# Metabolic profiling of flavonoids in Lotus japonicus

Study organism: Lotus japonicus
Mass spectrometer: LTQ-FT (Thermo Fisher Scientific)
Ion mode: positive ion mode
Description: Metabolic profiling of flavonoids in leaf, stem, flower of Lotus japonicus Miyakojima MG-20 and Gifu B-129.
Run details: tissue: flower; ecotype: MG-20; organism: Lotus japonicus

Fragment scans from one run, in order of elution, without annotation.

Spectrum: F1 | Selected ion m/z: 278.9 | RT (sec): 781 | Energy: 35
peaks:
(86.1,50)
(88.0,18)
(130.0,34)
(132.1,813)
(148.0,1000)
END

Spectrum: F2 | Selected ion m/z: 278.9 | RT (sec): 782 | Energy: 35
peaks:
(86.0,52)
(88.0,17)
(130.0,33)
(132.0,749)
(148.0,1000)
END

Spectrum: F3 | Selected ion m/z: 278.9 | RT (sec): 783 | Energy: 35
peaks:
(86.1,54)
(88.0,18)
(130.0,34)
(132.1,811)
(148.0,1000)
END

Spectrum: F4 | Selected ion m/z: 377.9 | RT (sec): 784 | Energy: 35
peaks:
(308.0,338)
(309.0,148)
(309.9,1000)
(311.0,108)
END

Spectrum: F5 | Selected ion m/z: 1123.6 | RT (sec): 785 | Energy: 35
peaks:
(863.4,26)
(864.5,19)
(881.7,10)
(898.6,18)
(948.7,12)
(976.7,10)
(994.6,81)
(995.6,41)
(996.7,20)
(1037.7,34)
(1038.7,21)
(1061.6,11)
(1062.7,12)
(1065.6,1000)
(1066.7,591)
(1067.7,211)
(1095.8,28)
(1096.8,29)
(1097.7,17)
(1105.7,263)
(1106.7,168)
(1107.8,51)
END

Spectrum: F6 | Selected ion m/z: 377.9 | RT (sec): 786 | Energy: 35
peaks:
(308.0,289)
(309.0,141)
(310.0,1000)
(311.0,103)
END

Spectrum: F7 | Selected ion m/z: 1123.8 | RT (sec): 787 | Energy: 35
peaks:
(863.6,19)
(864.6,12)
(898.6,11)
(899.6,20)
(948.7,12)
(994.6,67)
(995.6,41)
(996.6,17)
(1037.5,38)
(1038.6,13)
(1062.8,12)
(1065.6,1000)
(1066.6,525)
(1067.6,236)
(1095.7,26)
(1096.6,19)
(1105.7,253)
(1106.6,128)
(1107.7,57)
END

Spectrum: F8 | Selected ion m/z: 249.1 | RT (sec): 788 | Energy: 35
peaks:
(100.9,60)
(115.0,354)
(116.1,17)
(117.1,120)
(135.0,13)
(149.0,13)
(173.0,1000)
(174.0,68)
(175.1,76)
(191.0,10)
(230.4,16)
(231.1,41)
(232.1,20)
END

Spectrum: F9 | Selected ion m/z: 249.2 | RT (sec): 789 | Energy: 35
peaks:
(101.0,49)
(115.0,329)
(116.2,25)
(117.0,115)
(132.9,16)
(168.0,11)
(173.0,1000)
(174.1,48)
(175.1,53)
(191.1,15)
(230.9,93)
(232.1,17)
END

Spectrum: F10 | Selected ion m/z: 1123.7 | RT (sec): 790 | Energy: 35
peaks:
(863.6,12)
(898.5,20)
(948.6,10)
(994.7,77)
(995.6,35)
(996.6,12)
(1037.7,36)
(1038.6,19)
(1039.6,11)
(1061.7,14)
(1062.7,11)
(1065.6,1000)
(1066.6,569)
(1067.6,204)
(1095.6,25)
(1096.7,31)
(1105.6,222)
(1106.6,142)
(1107.7,45)
END

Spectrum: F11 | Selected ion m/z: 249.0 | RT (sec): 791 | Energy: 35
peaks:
(101.0,58)
(114.9,312)
(116.2,17)
(117.1,105)
(133.1,14)
(173.0,1000)
(174.0,25)
(175.0,78)
(176.2,12)
(230.3,17)
(231.0,48)
END

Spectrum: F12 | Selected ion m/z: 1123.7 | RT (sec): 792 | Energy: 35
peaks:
(863.5,30)
(864.4,15)
(898.6,18)
(994.6,81)
(995.6,44)
(996.7,21)
(1037.7,39)
(1038.6,23)
(1065.6,1000)
(1066.7,619)
(1067.8,192)
(1095.7,50)
(1096.8,21)
(1105.7,247)
(1106.7,152)
(1107.7,44)
END

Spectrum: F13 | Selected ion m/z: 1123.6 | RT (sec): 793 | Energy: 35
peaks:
(863.4,32)
(864.5,14)
(898.4,18)
(899.5,13)
(949.6,12)
(994.6,78)
(995.5,47)
(1037.6,25)
(1038.5,19)
(1061.7,18)
(1065.6,1000)
(1066.6,583)
(1067.6,178)
(1095.6,34)
(1096.5,19)
(1097.4,12)
(1105.6,216)
(1106.7,148)
(1107.7,49)
END

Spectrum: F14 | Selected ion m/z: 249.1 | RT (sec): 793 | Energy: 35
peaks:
(101.0,55)
(114.9,314)
(116.0,13)
(117.0,134)
(133.0,16)
(135.1,14)
(148.9,12)
(168.0,13)
(173.0,1000)
(174.0,38)
(175.0,76)
(193.2,14)
(230.9,78)
(232.1,12)
END

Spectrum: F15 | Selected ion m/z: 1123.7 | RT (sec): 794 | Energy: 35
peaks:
(863.4,28)
(864.5,23)
(898.5,12)
(899.7,11)
(949.5,11)
(994.5,78)
(995.6,50)
(996.7,11)
(1037.6,35)
(1038.6,25)
(1039.6,11)
(1048.7,10)
(1061.7,16)
(1065.6,1000)
(1066.6,585)
(1067.6,173)
(1095.6,35)
(1096.6,18)
(1105.6,258)
(1106.7,152)
(1107.8,40)
END

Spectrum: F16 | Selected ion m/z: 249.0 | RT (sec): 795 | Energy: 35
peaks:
(101.1,50)
(114.9,314)
(117.0,110)
(133.1,14)
(149.0,18)
(173.0,1000)
(174.2,35)
(175.1,68)
(191.1,14)
(230.2,16)
(231.1,62)
END

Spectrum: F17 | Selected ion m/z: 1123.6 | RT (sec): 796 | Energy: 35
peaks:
(863.5,26)
(864.6,11)
(898.5,15)
(948.6,11)
(994.6,83)
(995.6,52)
(1037.7,40)
(1038.6,27)
(1061.7,12)
(1062.8,13)
(1065.6,1000)
(1066.6,684)
(1067.6,177)
(1095.6,40)
(1096.7,21)
(1105.7,261)
(1106.7,168)
(1107.8,55)
END

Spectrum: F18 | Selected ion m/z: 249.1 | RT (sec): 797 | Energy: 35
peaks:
(101.0,51)
(115.1,320)
(117.0,141)
(133.1,19)
(149.1,24)
(168.1,14)
(173.0,1000)
(174.3,40)
(175.2,64)
(191.0,11)
(230.5,26)
(231.1,53)
END

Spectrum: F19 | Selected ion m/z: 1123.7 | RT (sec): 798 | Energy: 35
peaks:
(785.5,11)
(863.4,21)
(864.5,13)
(898.6,15)
(948.6,20)
(949.7,10)
(994.7,75)
(995.6,48)
(996.6,11)
(1037.7,34)
(1038.6,26)
(1039.7,13)
(1061.6,14)
(1062.8,12)
(1065.6,1000)
(1066.6,664)
(1067.6,204)
(1095.7,38)
(1096.7,22)
(1105.7,250)
(1106.7,164)
(1107.6,51)
END

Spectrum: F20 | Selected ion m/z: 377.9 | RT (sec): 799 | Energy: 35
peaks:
(308.0,185)
(309.2,208)
(310.0,1000)
(311.1,106)
END

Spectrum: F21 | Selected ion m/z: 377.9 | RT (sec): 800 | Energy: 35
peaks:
(307.9,254)
(309.1,207)
(310.0,1000)
(311.1,102)
END

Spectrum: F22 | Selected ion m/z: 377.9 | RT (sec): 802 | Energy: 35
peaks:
(308.0,130)
(309.2,243)
(310.0,1000)
(311.1,120)
END

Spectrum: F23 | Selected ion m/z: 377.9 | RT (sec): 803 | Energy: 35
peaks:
(308.0,300)
(309.2,259)
(310.0,1000)
(311.1,113)
END

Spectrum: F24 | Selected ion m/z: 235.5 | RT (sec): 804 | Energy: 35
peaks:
(86.0,1000)
(87.1,56)
(148.9,12)
(179.1,12)
(195.0,23)
(216.1,16)
(218.1,21)
END

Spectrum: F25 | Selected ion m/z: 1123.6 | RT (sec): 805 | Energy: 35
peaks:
(863.4,25)
(864.5,21)
(898.4,17)
(899.6,10)
(948.8,12)
(994.7,80)
(995.7,44)
(996.8,11)
(1037.6,29)
(1038.6,18)
(1061.6,15)
(1062.7,16)
(1065.6,1000)
(1066.6,628)
(1067.7,169)
(1095.8,25)
(1096.7,21)
(1097.6,10)
(1105.7,233)
(1106.7,120)
(1107.7,53)
END

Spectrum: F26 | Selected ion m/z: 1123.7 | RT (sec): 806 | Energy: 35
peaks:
(863.4,22)
(864.5,28)
(881.6,11)
(898.6,12)
(911.7,10)
(994.6,95)
(995.7,52)
(996.7,20)
(1037.6,31)
(1038.5,16)
(1061.7,22)
(1065.6,1000)
(1066.6,584)
(1067.7,160)
(1095.7,36)
(1096.8,12)
(1105.7,252)
(1106.7,173)
(1107.7,42)
END

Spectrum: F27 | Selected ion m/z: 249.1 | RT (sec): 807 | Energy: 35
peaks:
(101.0,53)
(115.0,336)
(116.1,11)
(117.0,97)
(133.0,21)
(159.2,14)
(168.1,21)
(173.0,1000)
(174.1,24)
(175.0,73)
(230.1,17)
(231.0,67)
END

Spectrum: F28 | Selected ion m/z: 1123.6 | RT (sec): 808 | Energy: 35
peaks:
(863.5,35)
(864.4,15)
(898.6,25)
(899.6,18)
(949.6,16)
(994.6,74)
(995.6,38)
(996.5,17)
(1037.6,40)
(1038.7,16)
(1039.9,13)
(1048.6,12)
(1061.8,14)
(1062.6,18)
(1065.6,1000)
(1066.6,558)
(1067.6,185)
(1095.5,34)
(1096.6,24)
(1105.6,198)
(1106.6,143)
(1107.7,65)
END

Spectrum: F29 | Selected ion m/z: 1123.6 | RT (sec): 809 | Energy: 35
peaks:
(863.3,18)
(864.5,20)
(881.7,16)
(898.5,23)
(899.6,11)
(948.7,16)
(994.6,81)
(995.6,48)
(996.6,13)
(1037.6,30)
(1038.5,20)
(1061.7,21)
(1065.6,1000)
(1066.6,613)
(1067.6,194)
(1095.6,42)
(1096.7,22)
(1105.6,235)
(1106.6,162)
(1107.6,62)
END

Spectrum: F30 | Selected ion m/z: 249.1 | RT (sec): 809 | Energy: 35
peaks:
(101.0,76)
(115.0,301)
(117.0,145)
(133.0,20)
(168.2,11)
(173.0,1000)
(174.2,53)
(175.0,64)
(176.1,11)
(191.2,11)
(230.0,15)
(231.1,75)
END

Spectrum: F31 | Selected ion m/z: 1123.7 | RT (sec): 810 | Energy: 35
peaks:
(785.5,12)
(863.7,18)
(864.4,12)
(898.5,14)
(899.7,11)
(948.6,10)
(949.7,13)
(994.5,63)
(995.5,40)
(996.7,20)
(1037.6,32)
(1038.6,28)
(1039.7,13)
(1061.7,14)
(1062.7,10)
(1065.6,1000)
(1066.7,610)
(1067.7,181)
(1095.7,32)
(1096.7,17)
(1105.7,218)
(1106.7,150)
(1107.8,61)
END

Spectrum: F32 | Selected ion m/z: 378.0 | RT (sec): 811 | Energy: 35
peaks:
(308.0,71)
(309.2,205)
(310.0,1000)
(311.1,127)
END

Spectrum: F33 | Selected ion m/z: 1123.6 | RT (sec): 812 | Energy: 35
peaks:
(863.5,29)
(864.6,13)
(881.5,10)
(898.5,20)
(899.6,19)
(966.7,11)
(994.6,70)
(995.6,37)
(996.7,21)
(1037.6,38)
(1038.7,24)
(1039.8,10)
(1062.9,10)
(1065.7,1000)
(1066.6,587)
(1067.6,206)
(1095.6,42)
(1096.7,20)
(1105.7,238)
(1106.6,168)
(1107.7,59)
END

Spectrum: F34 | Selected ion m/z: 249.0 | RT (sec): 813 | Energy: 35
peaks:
(101.1,56)
(115.0,346)
(116.3,15)
(117.1,126)
(133.1,19)
(173.0,1000)
(174.1,15)
(175.0,74)
(230.4,15)
(231.1,69)
END

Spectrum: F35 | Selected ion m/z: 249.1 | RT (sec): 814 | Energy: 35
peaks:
(101.0,72)
(115.1,320)
(116.1,14)
(117.1,120)
(133.1,20)
(173.0,1000)
(174.0,43)
(175.0,65)
(230.2,18)
(231.0,97)
END

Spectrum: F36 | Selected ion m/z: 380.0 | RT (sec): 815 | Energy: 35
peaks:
(132.1,12)
(173.1,34)
(249.1,1000)
(310.1,79)
(311.0,168)
(312.0,380)
(313.1,27)
(361.1,11)
END

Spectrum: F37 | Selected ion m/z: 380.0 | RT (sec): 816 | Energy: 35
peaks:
(132.0,19)
(173.1,41)
(249.1,1000)
(309.9,50)
(311.0,168)
(312.0,370)
(313.0,57)
END

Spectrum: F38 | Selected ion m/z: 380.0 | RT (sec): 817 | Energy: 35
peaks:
(132.1,15)
(173.0,50)
(249.0,1000)
(309.9,67)
(310.9,157)
(312.0,373)
(313.0,43)
(361.1,11)
END

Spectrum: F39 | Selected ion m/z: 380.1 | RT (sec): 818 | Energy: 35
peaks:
(132.0,19)
(173.0,35)
(249.1,1000)
(310.0,49)
(311.0,138)
(312.0,365)
(313.0,41)
END

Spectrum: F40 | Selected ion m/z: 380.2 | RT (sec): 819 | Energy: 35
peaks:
(132.0,14)
(173.0,34)
(249.1,1000)
(310.0,44)
(311.0,145)
(312.0,352)
(313.0,52)
END
